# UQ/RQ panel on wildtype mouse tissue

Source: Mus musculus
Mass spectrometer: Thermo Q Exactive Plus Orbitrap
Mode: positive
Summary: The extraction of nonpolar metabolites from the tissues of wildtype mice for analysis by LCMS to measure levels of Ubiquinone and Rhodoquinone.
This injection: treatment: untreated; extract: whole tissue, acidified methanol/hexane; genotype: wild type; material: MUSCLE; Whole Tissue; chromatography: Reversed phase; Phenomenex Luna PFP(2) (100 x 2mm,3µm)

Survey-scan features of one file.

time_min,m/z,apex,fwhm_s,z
6.86,824.681,1.5e4,4,-
6.87,651.446,3.1e4,18,-
6.87,652.448,2.7e4,12,-
6.87,675.501,2.6e4,7,-
6.87,783.617,2.6e4,7,-
6.87,955.733,2.3e4,5,-
6.87,653.469,2.2e4,14,-
6.87,800.573,2.2e4,8,-
6.87,786.603,2.1e4,7,-
6.87,635.450,2.1e4,4,-
6.87,836.586,1.9e4,12,-
6.87,927.248,1.9e4,9,-
6.87,849.611,1.8e4,6,-
6.87,975.739,1.8e4,7,-
6.87,622.434,1.8e4,33,-
6.87,812.614,1.8e4,7,-
6.89,930.676,2.2e4,6,-
6.89,660.508,1.6e4,5,-
6.89,979.696,1.6e4,10,-
6.90,753.510,1.8e4,3,-
6.90,914.240,1.7e4,9,-
6.90,915.237,1.6e4,5,-
6.90,928.250,1.5e4,7,-
6.91,928.711,3.8e4,18,-
6.91,855.171,3.4e4,10,1
6.91,655.489,3.4e4,17,-
6.91,965.719,2.9e4,7,1
6.91,825.578,2.4e4,10,-
6.91,798.666,2.2e4,14,-
6.91,836.572,2.2e4,10,-
6.91,962.719,2.0e4,5,-
6.91,745.530,1.8e4,14,-
6.92,656.503,1.7e4,23,-
6.93,850.793,2.1e4,5,-
6.93,642.510,1.7e4,70,-
6.94,853.173,4.0e4,9,-
6.94,758.591,1.9e4,28,-
6.94,603.447,1.7e4,51,-
6.95,872.726,4.2e4,9,1
6.95,860.707,2.0e4,10,-
6.95,660.500,1.7e4,31,-
6.96,859.689,3.6e4,55,-
6.96,916.701,3.6e4,8,-
6.96,854.171,3.6e4,8,-
6.96,903.651,3.3e4,15,-
6.96,840.681,3.2e4,28,-
6.96,963.724,3.0e4,31,-
6.96,693.469,2.6e4,22,-
6.96,753.500,2.6e4,32,-
6.96,942.729,2.5e4,9,-
6.96,817.595,2.4e4,12,-
6.96,861.623,2.4e4,25,-
6.96,643.370,2.3e4,9,-
6.96,822.776,2.3e4,7,-
6.96,847.620,2.1e4,4,1
6.96,851.603,1.9e4,7,-
6.96,726.462,1.8e4,21,-
6.96,974.753,1.7e4,12,-
6.97,766.528,2.0e4,6,-
6.97,877.614,1.7e4,9,-
6.97,704.514,1.7e4,35,-
6.98,657.512,3.4e4,98,-
6.98,626.589,2.1e4,12,1
6.98,877.755,1.7e4,8,-
6.98,781.602,1.6e4,24,-
6.99,929.682,3.9e4,40,-
6.99,872.746,3.5e4,9,-
6.99,902.694,2.6e4,20,-
6.99,655.396,2.4e4,4,-
6.99,771.608,2.3e4,10,-
6.99,818.474,1.6e4,54,-
7.00,783.615,2.8e4,4,1
7.00,811.586,2.7e4,13,-
7.00,849.628,1.8e4,12,-
7.00,691.493,1.6e4,10,-
7.01,839.667,3.7e4,10,-
7.01,699.411,1.6e4,8,-
7.02,644.491,2.8e4,11,-
7.03,928.703,2.9e4,4,-
7.03,727.462,2.7e4,22,-
7.03,944.715,2.4e4,15,-
7.03,815.652,2.3e4,14,-
7.03,702.403,2.1e4,5,-
7.03,812.627,1.8e4,7,-
7.03,715.444,1.5e4,5,-
7.04,751.515,1.6e4,11,-
7.05,942.716,2.5e4,5,-
7.05,965.727,2.5e4,7,-
7.05,626.574,2.1e4,6,-
7.05,833.594,1.9e4,23,-
7.05,735.520,1.9e4,39,-
7.05,975.752,1.7e4,6,-
7.06,926.687,3.8e4,10,-
7.06,946.733,2.7e4,27,-
7.06,675.506,2.6e4,23,-
7.06,797.642,2.5e4,15,-
7.06,955.723,2.4e4,14,-
7.06,623.375,1.9e4,18,-
7.06,721.498,1.9e4,25,-
7.06,846.623,1.9e4,51,-
7.06,723.503,1.7e4,20,-
7.06,609.357,1.7e4,13,-
7.06,731.424,1.7e4,18,-
7.06,834.442,1.5e4,36,-
7.07,949.685,4.3e4,17,-
7.07,773.562,3.3e4,9,-
7.07,879.617,3.2e4,7,1
7.07,901.672,2.6e4,8,-
7.07,796.538,2.0e4,61,-
7.07,635.451,1.9e4,10,-
7.07,789.606,1.7e4,4,-
7.07,958.719,1.6e4,4,-
7.08,614.486,1.8e4,7,-
7.09,878.748,1.6e4,9,-
7.10,688.522,2.0e4,4,-
7.10,660.505,1.6e4,25,-
7.12,926.696,3.7e4,14,-
7.12,903.670,3.0e4,11,-
7.12,837.593,2.9e4,10,-
7.12,900.676,1.8e4,5,-
7.13,916.688,3.7e4,19,-
7.13,932.673,3.7e4,11,-
7.13,643.354,2.5e4,22,-
7.13,783.615,2.5e4,6,-
7.13,702.414,2.5e4,9,-
7.13,796.646,1.8e4,9,-
7.13,830.637,1.6e4,12,-
7.16,671.472,2.5e4,26,-
7.16,811.569,2.4e4,3,-
7.16,880.638,2.4e4,22,-
7.16,691.489,1.6e4,6,-
7.17,644.494,2.5e4,15,-
7.17,635.438,1.7e4,4,-
7.17,650.449,1.6e4,13,-
7.17,689.518,1.6e4,4,-
7.18,823.648,1.6e4,7,-
7.19,945.725,4.3e4,37,-
7.19,787.589,4.0e4,33,1
7.19,773.564,3.8e4,53,1
7.19,845.622,3.6e4,60,-
7.19,952.700,3.6e4,43,-
7.19,843.720,3.6e4,27,-
7.19,747.528,3.3e4,15,-
7.19,856.648,3.0e4,30,-
7.19,901.659,2.9e4,4,-
7.19,847.627,2.8e4,9,-
7.19,950.679,2.8e4,4,-
7.19,683.441,2.7e4,69,-
7.19,853.726,2.7e4,18,-
7.19,825.575,2.4e4,8,-
7.19,802.611,2.4e4,9,-
7.19,812.630,2.3e4,5,-
7.19,969.718,2.3e4,12,-
7.19,961.715,2.3e4,47,-
7.19,948.730,2.3e4,7,-
7.19,815.649,2.2e4,16,-
7.19,959.712,2.2e4,33,-
7.19,849.619,2.2e4,6,-
7.19,836.572,2.2e4,9,-
7.19,838.625,2.1e4,12,-
7.19,797.547,2.1e4,8,-
7.19,707.474,2.0e4,9,-
7.19,800.572,2.0e4,10,-
7.19,971.733,1.9e4,12,-
7.19,769.608,1.9e4,18,-
7.19,877.601,1.9e4,4,-
7.19,630.484,1.7e4,43,-
7.19,862.617,1.7e4,31,-
7.19,956.739,1.6e4,4,-
7.19,818.595,1.6e4,23,-
7.19,822.631,1.6e4,9,-
7.20,803.607,2.4e4,8,1
7.20,888.798,2.2e4,6,-
7.20,795.611,2.0e4,6,-
7.21,942.721,2.3e4,12,-
7.21,862.782,2.2e4,11,-
7.21,750.522,1.8e4,20,-
7.22,954.717,2.4e4,15,-
7.22,626.662,2.3e4,12,-
7.23,928.711,3.4e4,17,-
7.23,901.670,2.7e4,7,-
7.23,829.617,2.6e4,12,-
7.23,825.595,2.2e4,23,-
7.23,827.588,2.2e4,19,-
7.23,771.625,2.0e4,15,-
7.23,699.411,1.9e4,4,-
7.23,748.533,1.8e4,6,-
7.23,726.461,1.8e4,20,-
7.23,970.726,1.7e4,12,-
7.23,828.609,1.5e4,10,-
7.24,855.638,3.7e4,17,-
7.24,639.423,3.3e4,24,-
7.24,944.721,2.5e4,27,-
7.24,796.648,2.1e4,9,-
7.24,860.704,1.9e4,6,-
7.24,798.672,1.7e4,13,-
7.25,879.629,3.4e4,18,-
7.25,759.579,3.2e4,62,-
7.25,967.694,2.5e4,25,-
7.25,648.473,2.5e4,44,-
7.25,817.602,2.1e4,36,-
7.25,837.582,2.1e4,4,-
7.25,609.359,2.1e4,25,-
7.25,643.371,2.0e4,60,-
7.25,962.726,1.8e4,28,-
7.25,651.447,1.7e4,14,-
7.25,744.582,1.6e4,18,1
7.26,957.721,1.8e4,8,-
7.26,699.397,1.6e4,7,-
7.27,814.650,2.7e4,3,-
7.27,776.574,2.7e4,67,-
7.27,864.631,2.3e4,7,-
7.27,950.690,2.1e4,5,-
7.27,873.752,1.5e4,12,-
7.28,957.709,2.1e4,22,-
7.30,727.452,1.7e4,8,-
7.31,737.535,2.3e4,2,-
7.31,635.452,1.8e4,8,-
7.32,797.654,2.0e4,8,-
7.32,644.506,1.8e4,5,-
7.33,888.761,2.1e4,5,-
7.33,800.590,1.6e4,7,-
7.34,903.645,2.9e4,8,-
7.34,947.723,2.9e4,5,-
7.34,796.664,2.1e4,20,-
7.34,733.556,1.7e4,9,-
7.34,699.411,1.7e4,7,-
7.35,827.596,2.2e4,11,-
7.35,954.740,2.0e4,14,-
7.35,623.380,1.9e4,22,-
7.35,946.714,1.7e4,6,-
7.35,789.592,1.7e4,4,-
7.36,771.632,2.0e4,8,-
7.37,672.526,1.6e4,10,-
7.38,755.565,1.9e4,4,-
7.38,702.405,1.8e4,7,-
7.39,767.524,1.6e4,10,-
7.39,824.664,1.6e4,10,-
7.40,965.724,3.8e4,23,-
7.40,814.638,3.2e4,12,1
7.40,770.623,3.0e4,33,-
7.40,811.580,3.0e4,6,-
7.40,693.470,2.8e4,49,-
7.40,837.592,2.8e4,6,-
7.40,645.454,2.7e4,21,-
7.40,861.619,2.6e4,25,-
7.40,683.432,2.5e4,5,-
7.40,928.684,2.5e4,4,-
7.40,691.489,2.1e4,9,-
7.40,797.659,2.1e4,7,-
7.40,971.748,2.1e4,21,-
7.40,847.633,2.0e4,11,-
7.40,748.542,2.0e4,55,-
7.40,774.571,2.0e4,30,-
7.40,856.636,2.0e4,4,-
7.40,605.534,1.9e4,7,1
7.40,699.396,1.8e4,6,-
7.40,689.509,1.7e4,15,-
7.40,705.510,1.7e4,42,-
7.40,812.627,1.6e4,11,-
7.41,879.616,4.2e4,5,-
7.41,679.475,3.9e4,46,-
7.41,859.687,3.0e4,57,-
7.41,601.518,3.0e4,81,-
7.41,732.551,2.9e4,29,-
7.41,967.716,2.7e4,8,1
7.41,626.582,2.3e4,20,-
7.41,975.761,2.3e4,28,1
7.41,955.756,2.2e4,9,1
7.41,793.569,2.2e4,11,-
7.41,674.501,2.2e4,37,-
7.41,821.605,2.0e4,20,-
7.41,774.433,2.0e4,6,-
7.41,707.478,2.0e4,25,-
7.41,833.595,1.8e4,13,-
7.41,830.629,1.7e4,32,1
7.41,687.405,1.7e4,26,-
7.41,904.644,1.7e4,4,-
7.41,771.607,1.6e4,16,-
7.41,942.274,1.6e4,12,1
7.41,981.700,1.5e4,7,-
7.42,677.475,4.1e4,33,-
7.42,761.580,2.0e4,20,-
7.42,797.563,1.8e4,6,-
7.42,704.515,1.7e4,44,-
7.42,637.396,1.6e4,18,-
7.43,942.761,4.1e4,7,-
7.43,773.558,2.8e4,9,-
7.43,675.505,2.5e4,22,-
7.43,723.502,1.9e4,21,-
7.43,737.530,1.9e4,2,-
7.43,751.509,1.6e4,6,-
7.44,686.407,3.9e4,4,-
7.44,619.440,3.4e4,7,-
7.44,785.576,3.0e4,27,-
7.44,658.512,2.7e4,102,-
7.44,903.666,2.6e4,5,-
7.44,653.472,2.2e4,9,-
7.44,769.597,2.0e4,8,-
7.44,798.667,1.8e4,12,-
7.44,733.548,1.7e4,15,-
7.45,758.590,1.8e4,17,-
7.45,800.577,1.8e4,8,-
7.46,966.734,2.6e4,26,-
7.46,838.638,1.7e4,8,-
7.47,600.471,2.5e4,105,-
7.48,652.450,3.7e4,17,-
7.48,903.649,2.7e4,6,-
7.48,873.748,1.9e4,7,-
7.49,651.453,3.3e4,18,-
7.49,929.265,1.7e4,10,-
7.50,653.458,2.7e4,4,-
7.50,888.769,2.6e4,22,-
7.50,878.803,2.2e4,12,-
7.50,660.499,1.7e4,28,-
7.52,857.643,3.5e4,3,-
7.52,639.422,3.1e4,18,-
7.52,653.466,2.7e4,14,-
7.52,843.700,2.1e4,3,-
7.52,747.534,2.0e4,8,-
7.53,929.684,3.0e4,12,-
7.53,828.621,1.7e4,25,-
7.53,930.701,1.6e4,7,-
7.54,879.609,3.1e4,4,1
7.54,916.256,1.7e4,9,-
7.55,863.638,3.2e4,4,-
7.55,673.495,2.9e4,6,-
7.55,967.698,2.6e4,6,-
7.55,753.500,2.0e4,10,-
7.55,815.656,2.0e4,7,-
7.55,874.786,1.9e4,15,-
7.55,795.619,1.6e4,9,-
7.56,916.723,3.4e4,4,-
7.56,812.641,1.5e4,10,-
7.57,799.578,2.8e4,7,1
7.57,903.667,2.3e4,9,-
7.57,837.586,2.1e4,12,-
7.58,873.732,4.0e4,11,-
7.58,851.811,3.2e4,6,-
7.58,644.493,2.7e4,20,-
7.58,793.567,2.3e4,9,-
7.58,901.682,2.1e4,8,-
7.58,674.503,1.8e4,17,-
7.58,966.745,1.8e4,10,-
7.58,810.567,1.7e4,14,-
7.59,948.720,1.6e4,12,-
7.60,825.591,1.6e4,7,-
7.61,666.464,2.2e4,42,-
7.61,827.607,2.1e4,8,-
7.61,930.684,2.0e4,7,-
7.62,671.476,2.2e4,6,-
7.62,959.715,2.2e4,42,-
7.62,667.462,1.8e4,10,-
7.63,943.720,3.7e4,21,-
7.63,947.695,2.8e4,14,-
7.63,769.610,1.9e4,7,-
7.63,760.572,1.8e4,4,-
7.63,726.469,1.7e4,18,-
7.63,836.593,1.7e4,19,-
7.64,851.786,1.9e4,3,-
7.65,659.531,2.6e4,30,-
7.65,803.607,2.6e4,54,-
7.65,605.408,2.6e4,9,-
7.65,847.624,2.2e4,11,-
7.65,635.444,1.7e4,6,-
7.65,774.434,1.6e4,6,-
7.66,874.803,2.1e4,5,-
7.66,930.701,1.8e4,6,-
7.68,675.504,2.2e4,9,-
7.68,626.588,2.0e4,10,-
7.68,879.765,1.9e4,10,1
7.68,902.679,1.6e4,12,-
7.69,929.674,3.9e4,10,-
7.69,879.643,3.8e4,13,1
7.69,843.722,2.7e4,10,-
7.69,947.727,2.5e4,3,-
7.69,788.604,2.5e4,18,-
7.69,946.728,2.5e4,25,-
7.69,847.632,2.3e4,10,-
7.69,669.623,2.2e4,29,-
7.69,721.496,1.8e4,44,-
7.69,726.463,1.8e4,27,-
7.69,969.732,1.8e4,26,1
7.69,705.503,1.7e4,6,-
7.69,798.654,1.6e4,17,-
7.69,810.569,1.6e4,3,-
7.70,882.676,4.0e4,7,-
7.70,671.462,2.9e4,8,-
7.70,944.718,2.2e4,25,-
7.70,795.608,1.7e4,6,-
7.70,609.352,1.7e4,6,-
7.73,686.413,4.2e4,7,-
7.73,799.563,3.3e4,9,-
7.73,813.636,2.8e4,6,-
7.73,702.417,2.0e4,6,-
7.73,797.567,1.9e4,10,-
7.73,689.517,1.7e4,6,-
7.73,707.473,1.6e4,3,-
7.74,737.531,2.0e4,8,-
7.74,821.609,1.9e4,32,-
